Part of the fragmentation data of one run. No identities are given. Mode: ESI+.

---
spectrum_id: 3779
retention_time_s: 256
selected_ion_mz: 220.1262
mz_values: [41.0387, 43.0184, 57.0712, 58.0672, 59.0501, 67.0552, 69.0714, 70.0302, 72.0461, 73.0300, 74.0254, 85.0665, 90.0567, 95.0520, 96.0838, 98.0249, 103.0766, 113.0626, 116.0378, 124.0795, 142.0896, 184.1041]
intensity_values: [5, 27, 15, 12, 12, 19, 9, 26, 55, 10, 6, 30, 100, 24, 7, 62, 11, 11, 5, 48, 15, 5]

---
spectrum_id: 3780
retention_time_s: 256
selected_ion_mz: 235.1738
mz_values: [57.0712, 58.0661, 59.0750, 67.0598, 70.0325, 72.0461, 85.0665, 86.0988, 90.0567, 98.0291, 103.0752, 104.1065, 118.0890, 124.0810]
intensity_values: [4, 4, 4, 3, 4, 6, 4, 3, 15, 11, 3, 3, 100, 7]

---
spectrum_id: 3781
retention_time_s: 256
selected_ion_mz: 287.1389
mz_values: [58.0650, 86.1040, 87.0980, 104.1180, 112.0830, 118.0890, 119.0745, 140.0448, 140.9260, 142.0242, 154.9402, 155.9372, 156.0390, 158.0238, 170.0582, 174.0566, 179.0686, 182.8515, 186.0657, 198.9708, 205.0468, 287.1393]
intensity_values: [20, 40, 20, 40, 20, 100, 20, 20, 20, 20, 20, 20, 40, 20, 40, 40, 20, 20, 20, 20, 20, 60]

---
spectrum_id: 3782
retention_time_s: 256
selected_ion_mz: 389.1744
mz_values: [101.0633, 128.0097, 200.0626, 210.0476, 218.0746, 240.0596, 258.0752, 276.0814, 329.0481]
intensity_values: [2, 6, 26, 4, 2, 6, 100, 5, 4]

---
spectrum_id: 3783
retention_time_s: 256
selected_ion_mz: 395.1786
mz_values: [86.0975, 160.0424, 176.0424, 186.0274, 190.0202, 193.8715, 200.0725, 204.0439, 216.0476, 222.0461, 230.0774, 240.0727, 246.0651, 252.0601, 258.0775, 264.0677, 265.1078, 313.0840, 321.1046, 335.1409, 347.1588, 377.1520]
intensity_values: [7, 7, 7, 14, 7, 7, 14, 100, 7, 7, 14, 14, 14, 7, 49, 14, 14, 14, 14, 53, 14, 21]

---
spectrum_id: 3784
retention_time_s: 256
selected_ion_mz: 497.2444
mz_values: [74.0617, 120.0842, 132.0964, 134.0890, 159.0820, 161.0806, 166.0810, 174.8770, 185.0970, 187.0485, 194.2337, 196.7823, 203.1115, 204.0459, 221.1361, 231.0975, 249.1412, 259.1216, 332.1733, 350.1871, 461.2203, 479.2303]
intensity_values: [25, 100, 8, 8, 8, 8, 8, 8, 25, 8, 8, 8, 17, 8, 25, 8, 8, 41, 17, 33, 25, 17]

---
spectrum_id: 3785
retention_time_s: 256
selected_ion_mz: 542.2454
mz_values: [120.0827, 140.0465, 153.1071, 159.0802, 197.1176, 212.9950, 249.1323, 259.1035, 271.3082, 281.6882, 291.6891, 332.1733, 337.2900, 360.3028, 363.1146, 381.1281, 394.0988, 401.0679, 411.1415, 429.1620, 476.6985, 542.2486]
intensity_values: [3, 3, 3, 3, 3, 3, 5, 3, 3, 3, 3, 3, 5, 3, 3, 3, 3, 3, 100, 5, 5, 10]

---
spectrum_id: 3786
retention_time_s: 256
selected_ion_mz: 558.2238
mz_values: [117.9653, 325.0478, 379.1005, 385.0809, 397.1205, 411.1586, 427.1206, 445.1313, 476.2200, 492.6786, 558.2302]
intensity_values: [3, 4, 9, 3, 3, 3, 100, 5, 3, 4, 13]

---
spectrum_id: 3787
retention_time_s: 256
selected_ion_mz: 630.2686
mz_values: [168.8161, 206.8741, 212.1447, 268.8001, 291.2476, 314.0347, 333.0319, 343.0963, 379.1059, 420.2360, 427.1264, 445.1284, 481.1365, 498.0900, 498.2531, 499.1570, 499.5338, 510.1149, 558.2169, 565.1080, 569.5533, 570.0901]
intensity_values: [5, 5, 5, 5, 10, 10, 5, 5, 5, 5, 52, 5, 10, 5, 5, 100, 5, 5, 15, 5, 5, 5]

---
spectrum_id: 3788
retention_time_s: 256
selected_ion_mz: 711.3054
mz_values: [104.9269, 182.0049, 205.0529, 210.9040, 217.1583, 327.2991, 380.9881, 427.1148, 478.1418, 499.1695, 509.3407, 515.1456, 516.3361, 517.6046, 519.7170, 524.2153, 526.2670, 532.9327, 562.1885, 580.2046, 626.1537, 711.3087]
intensity_values: [12, 12, 12, 12, 12, 12, 12, 12, 12, 36, 12, 10, 10, 10, 10, 10, 10, 12, 12, 100, 12, 24]

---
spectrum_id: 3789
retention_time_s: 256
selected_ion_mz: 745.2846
mz_values: [149.1714, 245.8117, 420.3109, 456.3228, 466.1774, 497.4660, 519.1245, 526.1187, 538.9092, 544.0042, 580.2113, 595.8569, 614.1844, 614.6686, 618.2592, 629.5977, 649.6577, 679.6227, 685.0927, 685.2251, 711.2900, 714.2504]
intensity_values: [25, 25, 25, 25, 25, 25, 25, 25, 25, 21, 75, 25, 100, 25, 25, 25, 25, 25, 25, 25, 25, 25]

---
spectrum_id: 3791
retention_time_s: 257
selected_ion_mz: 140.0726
mz_values: [54.9874, 56.9673, 71.9532, 81.0591, 96.0811, 98.9790, 116.9951]
intensity_values: [68, 7, 32, 2, 4, 100, 2]

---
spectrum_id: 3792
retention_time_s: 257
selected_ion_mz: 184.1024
mz_values: [41.0388, 42.0351, 43.0544, 54.9864, 55.9136, 56.9821, 58.0533, 67.0587, 71.9544, 82.9989, 84.9940, 86.0989, 95.0507, 96.0880, 98.9790, 101.0097, 101.9511, 111.0070, 113.0044, 119.0256, 124.0764, 125.0049]
intensity_values: [2, 2, 2, 5, 2, 2, 2, 5, 5, 100, 5, 7, 7, 5, 11, 31, 7, 87, 5, 5, 26, 5]

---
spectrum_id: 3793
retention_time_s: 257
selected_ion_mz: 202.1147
mz_values: [42.0333, 43.0212, 55.0177, 57.0691, 59.0534, 67.0553, 70.0279, 72.0438, 82.9989, 91.0571, 95.0494, 98.0249, 98.9790, 100.9857, 102.9697, 111.0070, 118.0692, 119.0762, 124.0780, 139.0107, 142.0913, 156.0461]
intensity_values: [4, 4, 4, 8, 4, 8, 8, 4, 8, 17, 13, 31, 13, 13, 13, 13, 65, 100, 8, 8, 8, 94]

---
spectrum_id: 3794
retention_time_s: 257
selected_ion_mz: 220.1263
mz_values: [41.0406, 43.0194, 45.0344, 57.0713, 59.0502, 67.0564, 69.0715, 70.0314, 72.0462, 73.0301, 74.0255, 85.0666, 90.0581, 95.0507, 96.0825, 98.0263, 103.0781, 112.0756, 113.0627, 116.0394, 124.0796, 142.0897]
intensity_values: [10, 30, 10, 18, 17, 22, 14, 28, 60, 15, 6, 33, 100, 22, 9, 63, 9, 5, 11, 6, 48, 14]

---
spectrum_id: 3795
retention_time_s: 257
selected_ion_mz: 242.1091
mz_values: [54.9853, 57.0713, 59.0512, 67.0587, 69.0715, 70.0326, 72.0474, 85.0640, 90.0568, 95.0507, 96.0811, 98.0236, 98.9776, 99.9812, 103.0810, 112.0369, 113.0687, 124.0780, 141.0462, 142.0913, 224.0928, 242.1110]
intensity_values: [6, 11, 6, 6, 8, 14, 42, 20, 32, 11, 6, 17, 100, 26, 6, 6, 6, 20, 8, 8, 8, 11]

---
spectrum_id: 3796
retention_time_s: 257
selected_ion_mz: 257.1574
mz_values: [54.9853, 58.0661, 74.1005, 81.0566, 85.0031, 86.0976, 96.0811, 98.9776, 140.0715, 154.9368, 170.0858, 171.0733, 172.0692, 173.0107, 214.9584, 216.0601]
intensity_values: [4, 4, 4, 6, 4, 6, 12, 100, 58, 10, 6, 4, 10, 4, 6, 6]

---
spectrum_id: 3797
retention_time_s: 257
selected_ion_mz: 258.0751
mz_values: [55.9819, 56.9673, 83.9787, 98.9776, 99.9840, 128.0050, 137.9935, 140.0715, 141.0730, 146.0181, 154.9404, 156.0040, 157.0202, 158.0150, 184.0089, 192.0424, 200.0667, 210.0478, 258.0754]
intensity_values: [8, 4, 6, 65, 4, 100, 8, 8, 6, 8, 4, 16, 4, 6, 4, 4, 21, 19, 6]

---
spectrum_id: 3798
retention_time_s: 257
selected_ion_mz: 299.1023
mz_values: [55.9830, 83.9761, 98.9790, 128.0050, 137.9886, 141.0780, 146.0164, 156.0005, 158.0098, 172.9904, 183.9974, 186.0524, 200.0667, 210.0519, 218.0706, 228.0590, 240.0576, 256.9726, 258.0777, 276.0839, 296.2651]
intensity_values: [3, 3, 12, 94, 4, 3, 4, 10, 3, 3, 7, 6, 83, 32, 3, 3, 20, 3, 100, 4, 3]

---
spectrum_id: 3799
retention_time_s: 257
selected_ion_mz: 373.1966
mz_values: [57.9398, 98.9734, 104.1080, 112.0622, 120.0828, 128.0034, 128.8427, 157.0044, 166.8917, 184.0851, 192.9686, 200.0627, 202.1014, 210.0559, 224.0780, 242.1044, 243.1245, 244.0216, 258.0777, 260.1000, 314.0673, 325.1722]
intensity_values: [7, 7, 21, 14, 7, 36, 7, 7, 7, 94, 14, 21, 14, 21, 14, 100, 28, 14, 40, 14, 21, 14]

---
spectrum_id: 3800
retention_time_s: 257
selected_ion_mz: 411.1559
mz_values: [71.9782, 72.9520, 82.0440, 104.1109, 132.1078, 184.0928, 205.9738, 214.0384, 214.9708, 215.9651, 222.0463, 250.0473, 260.1000, 262.0506, 280.0632, 281.0849, 312.0755, 328.0600, 329.0586, 337.0864, 363.1389, 393.1566]
intensity_values: [11, 11, 11, 11, 11, 22, 11, 11, 22, 11, 22, 55, 22, 22, 60, 55, 22, 33, 100, 33, 55, 33]

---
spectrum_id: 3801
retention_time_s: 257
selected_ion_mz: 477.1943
mz_values: [48.0337, 91.1269, 165.1750, 188.8308, 191.7991, 200.0667, 202.1174, 258.0777, 270.1129, 276.0816, 329.0509, 346.0497, 347.1224, 357.0453, 360.1590, 388.1374, 411.1646, 417.1392, 429.1652, 441.1762, 459.1796, 477.1900]
intensity_values: [3, 3, 6, 3, 3, 3, 3, 87, 6, 6, 6, 6, 19, 6, 6, 11, 11, 8, 8, 6, 41, 100]

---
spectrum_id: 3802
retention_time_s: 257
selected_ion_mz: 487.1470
mz_values: [124.9609, 144.8757, 146.1488, 156.0778, 258.0732, 273.9072, 276.0886, 280.0421, 286.0143, 308.0097, 325.0556, 326.0547, 329.1147, 330.7612, 336.8310, 344.4046, 356.0581, 379.0953, 397.1151, 427.1209, 459.1796, 477.1838]
intensity_values: [5, 5, 10, 5, 26, 5, 5, 5, 5, 5, 10, 5, 5, 5, 5, 5, 15, 21, 15, 100, 10, 21]

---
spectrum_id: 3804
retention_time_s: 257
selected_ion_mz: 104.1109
mz_values: [44.0505, 45.0363, 58.0672, 59.0750, 60.0827, 104.1109]
intensity_values: [31, 28, 71, 6, 100, 8]

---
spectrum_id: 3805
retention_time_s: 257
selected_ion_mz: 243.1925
mz_values: [58.0661, 60.0816, 104.1094]
intensity_values: [4, 6, 100]

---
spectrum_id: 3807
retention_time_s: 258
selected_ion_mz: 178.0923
mz_values: [59.0728, 60.0577, 64.9896, 66.0212, 77.8821, 88.0159, 92.0535, 95.0631, 96.0205, 97.0312, 97.9443, 98.9440, 106.0485, 114.9052, 115.1419, 117.0574, 118.0906, 119.0915, 132.0836, 134.1054, 160.0816, 178.0921]
intensity_values: [3, 3, 3, 3, 3, 10, 7, 3, 3, 3, 3, 3, 3, 3, 3, 10, 7, 14, 25, 10, 14, 100]

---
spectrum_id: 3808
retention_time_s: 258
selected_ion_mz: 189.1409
mz_values: [43.0295, 60.0566, 70.0667, 98.9818, 106.9680, 112.0935, 116.0591, 118.0631, 119.0746, 130.0900, 144.0784, 147.0694, 171.0678]
intensity_values: [2, 12, 100, 3, 5, 2, 2, 2, 3, 3, 3, 3, 2]

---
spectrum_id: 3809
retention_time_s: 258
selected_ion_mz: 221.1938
mz_values: [60.0816, 104.1108]
intensity_values: [5, 100]

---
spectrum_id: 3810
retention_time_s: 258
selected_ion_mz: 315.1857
mz_values: [60.0816, 104.1094, 256.9771]
intensity_values: [2, 100, 2]

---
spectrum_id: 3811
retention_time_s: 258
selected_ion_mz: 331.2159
mz_values: [56.9662, 60.0816, 72.0832, 86.1015, 98.9790, 104.1066, 112.0087, 116.0046, 120.0874, 140.0449, 153.0290, 156.0040, 170.0583, 184.0966, 190.9553, 200.0905, 202.1713, 213.0526, 214.9584, 230.0776, 232.1864, 234.0360]
intensity_values: [14, 14, 14, 14, 100, 37, 21, 14, 14, 14, 14, 40, 51, 21, 14, 14, 21, 14, 21, 93, 14, 14]

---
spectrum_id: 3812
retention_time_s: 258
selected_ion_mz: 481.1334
mz_values: [98.9790, 107.8901, 172.9977, 173.8528, 189.1496, 189.9545, 192.0405, 201.8178, 205.8084, 208.1558, 213.0464, 230.0861, 256.9726, 286.0333, 298.1841, 323.1429, 328.0498, 388.0930, 399.1313, 417.1507, 440.0758, 481.1307]
intensity_values: [9, 9, 5, 5, 5, 5, 5, 5, 5, 5, 5, 9, 18, 14, 9, 14, 14, 9, 100, 9, 9, 83]

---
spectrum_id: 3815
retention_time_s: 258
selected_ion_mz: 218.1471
mz_values: [57.0341, 60.0827, 85.0303]
intensity_values: [3, 4, 100]

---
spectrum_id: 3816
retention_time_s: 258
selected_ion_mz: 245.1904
mz_values: [60.0827, 67.9814, 85.0303, 102.9697, 104.1094]
intensity_values: [8, 5, 100, 7, 78]

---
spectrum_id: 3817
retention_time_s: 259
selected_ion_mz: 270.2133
mz_values: [104.1094]
intensity_values: [100]

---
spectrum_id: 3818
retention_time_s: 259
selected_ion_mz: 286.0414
mz_values: [45.9643, 56.0619, 56.9662, 67.9802, 72.9652, 81.9892, 86.0976, 104.1108, 147.0166, 154.9351, 160.0532, 170.0528, 172.9478, 174.0289, 176.0500, 184.9518, 186.0256, 190.0223, 204.0400, 223.0820, 241.0101, 268.0197]
intensity_values: [5, 5, 10, 47, 5, 5, 16, 100, 16, 21, 10, 10, 16, 10, 10, 16, 10, 10, 62, 10, 10, 21]

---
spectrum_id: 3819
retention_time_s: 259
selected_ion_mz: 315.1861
mz_values: [60.0827, 98.9790, 104.1094, 256.9771]
intensity_values: [3, 2, 100, 2]

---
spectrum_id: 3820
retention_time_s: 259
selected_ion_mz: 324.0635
mz_values: [40.0571, 41.9850, 87.0430, 98.9776, 101.0605, 104.1094, 121.1029, 136.9390, 157.8120, 160.0461, 160.9951, 174.0270, 176.0518, 178.0377, 186.0352, 188.0071, 192.9628, 204.0400, 219.0430, 240.9992, 241.9973, 259.0064]
intensity_values: [8, 8, 8, 33, 8, 100, 8, 16, 8, 24, 16, 8, 8, 8, 8, 8, 8, 76, 16, 16, 67, 16]

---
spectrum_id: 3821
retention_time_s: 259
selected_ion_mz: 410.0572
mz_values: [56.9662, 67.9849, 72.9100, 83.0873, 86.1015, 98.9762, 127.1557, 132.0997, 136.8995, 147.0098, 149.0068, 164.8518, 180.9732, 204.0380, 214.9646, 238.0043, 252.0580, 256.9748, 328.0574, 346.0680, 369.1087, 410.0568]
intensity_values: [3, 3, 3, 3, 6, 3, 3, 3, 3, 6, 3, 3, 3, 14, 30, 6, 18, 6, 100, 8, 8, 8]

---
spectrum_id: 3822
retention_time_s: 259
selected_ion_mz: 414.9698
mz_values: [98.9818, 148.0853, 200.9781, 214.9605, 228.0463, 243.0566, 244.0347, 245.0237, 256.9726, 270.0598, 271.0307, 271.9268, 274.9991, 289.0550, 312.0755, 314.0698, 328.0523, 329.1401, 332.0762, 333.0347, 346.0653, 357.1302]
intensity_values: [7, 4, 7, 7, 7, 11, 7, 11, 100, 15, 7, 7, 7, 11, 15, 22, 15, 7, 7, 7, 7, 11]

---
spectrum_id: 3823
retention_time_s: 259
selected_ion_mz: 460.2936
mz_values: [72.0808, 147.0831, 165.8276, 169.8843, 170.0125, 170.2215, 185.1736, 196.0517, 204.1042, 206.1190, 213.1695, 215.1439, 230.1181, 231.1126, 246.1667, 248.1309, 256.9793, 343.2137, 361.2213, 400.1230, 428.9178, 460.2946]
intensity_values: [21, 42, 10, 10, 10, 10, 31, 10, 10, 10, 31, 21, 31, 21, 21, 100, 21, 21, 21, 31, 21, 21]

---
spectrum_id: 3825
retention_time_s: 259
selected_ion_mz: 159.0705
mz_values: [42.0323, 48.9979, 54.9864, 56.9672, 60.0163, 60.9552, 64.9862, 65.9984, 70.0208, 71.9555, 75.9397, 77.0409, 79.0547, 79.9444, 85.0276, 98.9762, 115.0619, 117.0604, 118.1241, 130.0707, 132.0835, 142.0695]
intensity_values: [3, 3, 40, 7, 3, 3, 3, 3, 3, 13, 3, 3, 3, 3, 3, 100, 10, 10, 3, 7, 17, 7]

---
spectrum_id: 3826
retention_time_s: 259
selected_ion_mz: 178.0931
mz_values: [45.9367, 54.0308, 54.9874, 56.9630, 57.0691, 79.0522, 88.0225, 94.0422, 98.9790, 100.9743, 104.1381, 117.0619, 119.0915, 122.0667, 130.0611, 132.0851, 134.1053, 142.0561, 150.0585, 150.8980, 160.0851, 178.0902]
intensity_values: [6, 6, 6, 6, 6, 6, 18, 6, 18, 6, 6, 6, 6, 6, 6, 30, 12, 6, 12, 6, 6, 100]

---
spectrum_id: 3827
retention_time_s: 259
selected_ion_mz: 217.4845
mz_values: [57.0352, 60.0816, 85.0302]
intensity_values: [3, 4, 100]

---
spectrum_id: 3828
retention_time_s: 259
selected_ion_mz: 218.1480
mz_values: [57.0352, 60.0827, 85.0315]
intensity_values: [3, 3, 100]

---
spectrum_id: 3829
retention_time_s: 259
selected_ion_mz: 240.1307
mz_values: [57.0352, 60.0827, 85.0315, 144.1070]
intensity_values: [3, 4, 100, 2]

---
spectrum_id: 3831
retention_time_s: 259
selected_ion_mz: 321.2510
mz_values: [60.0816, 98.9776, 104.1094]
intensity_values: [3, 6, 100]

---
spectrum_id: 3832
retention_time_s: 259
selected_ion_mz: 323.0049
mz_values: [43.0562, 60.0827, 73.9046, 98.9748, 104.1094, 105.1098, 105.9616, 106.1150, 111.0054, 129.0006, 145.9670, 147.0302, 184.1632, 194.8276, 198.9668, 199.0937, 204.0419, 205.0429, 210.0457, 240.9925, 259.0154, 282.0209]
intensity_values: [7, 7, 4, 34, 98, 14, 4, 11, 4, 4, 4, 4, 4, 4, 4, 4, 4, 7, 7, 100, 7, 7]

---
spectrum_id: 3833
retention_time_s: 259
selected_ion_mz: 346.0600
mz_values: [56.9630, 60.9475, 98.9887, 102.9055, 128.0383, 146.9160, 156.9691, 170.0473, 173.1012, 174.0492, 176.9984, 197.0190, 198.9807, 200.0487, 213.9766, 214.9666, 215.1067, 240.9969, 286.0426, 286.1829, 305.1429, 328.0497]
intensity_values: [50, 25, 100, 25, 25, 25, 50, 25, 25, 25, 25, 50, 75, 25, 50, 50, 25, 75, 75, 75, 50, 50]

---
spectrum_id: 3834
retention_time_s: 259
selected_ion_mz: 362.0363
mz_values: [75.0897, 76.9916, 98.9831, 103.0595, 104.1051, 124.0451, 141.0462, 154.9368, 170.0583, 171.0549, 172.9496, 201.0478, 213.9725, 214.9583, 219.1448, 231.0847, 237.0490, 260.9619, 269.9719, 270.9820, 289.0167, 302.1601]
intensity_values: [16, 16, 16, 16, 16, 16, 16, 31, 31, 16, 31, 31, 31, 100, 31, 31, 31, 62, 31, 62, 31, 31]

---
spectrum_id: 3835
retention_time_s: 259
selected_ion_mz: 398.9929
mz_values: [62.8849, 82.9912, 93.1313, 140.9144, 154.9333, 155.9987, 156.9462, 164.9600, 170.9336, 196.9480, 208.0320, 209.9886, 213.9786, 214.9645, 232.8099, 250.0471, 253.9737, 256.9747, 268.0334, 270.0458, 286.0355, 358.1267]
intensity_values: [15, 15, 15, 15, 15, 15, 15, 15, 29, 15, 15, 44, 15, 29, 15, 15, 44, 100, 29, 44, 87, 29]

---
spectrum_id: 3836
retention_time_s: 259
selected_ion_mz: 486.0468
mz_values: [73.0961, 146.9314, 201.7778, 207.8659, 213.2084, 239.8333, 256.9702, 268.0242, 286.0426, 295.8829, 302.0184, 310.0107, 311.0706, 320.1685, 327.0119, 328.0471, 330.9451, 338.9828, 346.0600, 355.0800, 399.1255, 486.0506]
intensity_values: [15, 15, 15, 15, 29, 15, 15, 15, 15, 15, 15, 15, 15, 15, 15, 100, 29, 15, 15, 15, 29, 90]

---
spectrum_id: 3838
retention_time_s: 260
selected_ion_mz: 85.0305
mz_values: [41.0442, 42.0369, 42.9963, 44.9825, 49.9965, 51.0795, 52.0240, 53.0549, 57.0490, 58.0608, 63.0834, 64.9386, 67.0219, 68.0231, 68.9139, 70.9920, 71.9365, 72.9688, 74.0448, 75.0787, 78.0173, 83.0539]
intensity_values: [43, 100, 43, 50, 43, 43, 43, 43, 50, 43, 43, 43, 100, 43, 43, 43, 43, 43, 43, 43, 50, 50]

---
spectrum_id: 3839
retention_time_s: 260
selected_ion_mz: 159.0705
mz_values: [54.0246, 54.9864, 56.9662, 71.9508, 75.9360, 85.0341, 98.9790, 99.9418, 100.9701, 115.0604, 117.0619, 130.0675, 132.0835, 142.0745]
intensity_values: [2, 27, 4, 17, 2, 7, 100, 2, 2, 4, 7, 9, 7, 2]

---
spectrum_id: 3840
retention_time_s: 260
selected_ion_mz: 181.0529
mz_values: [54.9864, 71.9531, 98.9790]
intensity_values: [7, 3, 100]

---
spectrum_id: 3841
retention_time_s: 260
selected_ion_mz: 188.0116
mz_values: [54.9884, 56.9662, 71.9531, 72.0843, 87.9078, 91.0584, 98.9776, 100.0810, 102.9311, 115.0604, 117.0634, 118.0661, 119.8918, 128.0510, 142.0762, 143.0747, 144.0867, 146.0655, 146.9211, 170.0638]
intensity_values: [7, 4, 4, 4, 3, 4, 100, 3, 3, 4, 4, 21, 3, 3, 3, 7, 3, 3, 3, 3]

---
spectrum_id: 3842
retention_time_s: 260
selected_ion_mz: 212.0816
mz_values: [82.0681, 85.0147, 99.0279, 114.0046, 125.0378, 126.0409, 138.0397, 166.0738, 167.0786, 168.0847, 170.0326, 171.0420, 184.0488, 197.0565, 212.0813]
intensity_values: [3, 1, 2, 1, 1, 6, 2, 15, 41, 6, 6, 4, 1, 7, 100]

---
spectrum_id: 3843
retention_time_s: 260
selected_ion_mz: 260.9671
mz_values: [54.9812, 81.9981, 98.9776, 99.9812, 102.9711, 104.1079, 112.0086, 114.0031, 116.9935, 126.0472, 141.0495, 152.0569, 155.9987, 158.0485, 159.0537, 166.0756, 167.0859, 168.0902, 170.0308, 171.0549, 197.0565, 212.0813]
intensity_values: [4, 4, 31, 11, 11, 11, 4, 4, 8, 8, 4, 4, 4, 8, 8, 8, 15, 11, 4, 4, 8, 100]

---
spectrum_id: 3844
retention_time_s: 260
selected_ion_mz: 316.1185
mz_values: [54.9884, 86.0962, 98.9776, 100.1147, 104.1094, 105.1127, 112.9954, 116.9889, 132.1045, 170.0509, 174.0455, 183.0017, 198.9629, 201.0179, 213.0525, 214.9521, 227.1345, 229.1617, 248.0909, 256.0204, 257.0446]
intensity_values: [2, 2, 100, 5, 63, 14, 4, 2, 2, 2, 2, 38, 2, 2, 2, 5, 2, 2, 2, 2, 5]

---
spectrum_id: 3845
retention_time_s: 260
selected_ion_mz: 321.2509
mz_values: [104.1094]
intensity_values: [100]

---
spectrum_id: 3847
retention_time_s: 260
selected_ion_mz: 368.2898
mz_values: [60.0838, 98.9831, 104.1108, 154.9368, 188.0070, 204.0399, 214.9666, 256.9702, 286.0379]
intensity_values: [3, 3, 100, 3, 5, 3, 3, 11, 8]

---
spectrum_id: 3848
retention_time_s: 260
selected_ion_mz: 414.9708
mz_values: [98.9817, 104.1137, 214.0876, 215.9629, 226.0176, 228.0037, 242.0759, 243.0521, 244.0061, 256.9725, 267.0656, 270.0574, 272.0031, 274.9920, 283.9548, 289.0525, 302.7516, 312.0828, 314.0671, 315.1290, 329.1069, 333.0089]
intensity_values: [7, 21, 7, 14, 14, 7, 7, 14, 7, 100, 7, 14, 7, 7, 7, 7, 7, 7, 14, 7, 7, 7]

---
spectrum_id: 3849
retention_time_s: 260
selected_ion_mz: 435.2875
mz_values: [85.0289, 159.0714, 218.1473]
intensity_values: [7, 6, 100]

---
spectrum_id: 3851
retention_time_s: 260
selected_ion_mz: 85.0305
mz_values: [41.9104, 42.0360, 44.0589, 44.9995, 49.9211, 52.9179, 53.9007, 54.0753, 56.0482, 57.0384, 59.0729, 60.0773, 62.0021, 65.0134, 66.0521, 71.0288, 76.0378, 76.9905, 79.1048, 83.0118, 85.0342]
intensity_values: [33, 100, 29, 67, 29, 29, 29, 29, 29, 33, 29, 29, 29, 29, 29, 29, 29, 29, 29, 29, 33]

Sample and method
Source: Homo sapiens
Mass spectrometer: ABI Sciex 6600 TripleTOF
This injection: strain: MCF-7; genotype: wild type; material: breast cancer cells; chromatography: Reversed phase; ACQUITY UPLC BEH Amide (100 x 2.1mm,1.7um)
Data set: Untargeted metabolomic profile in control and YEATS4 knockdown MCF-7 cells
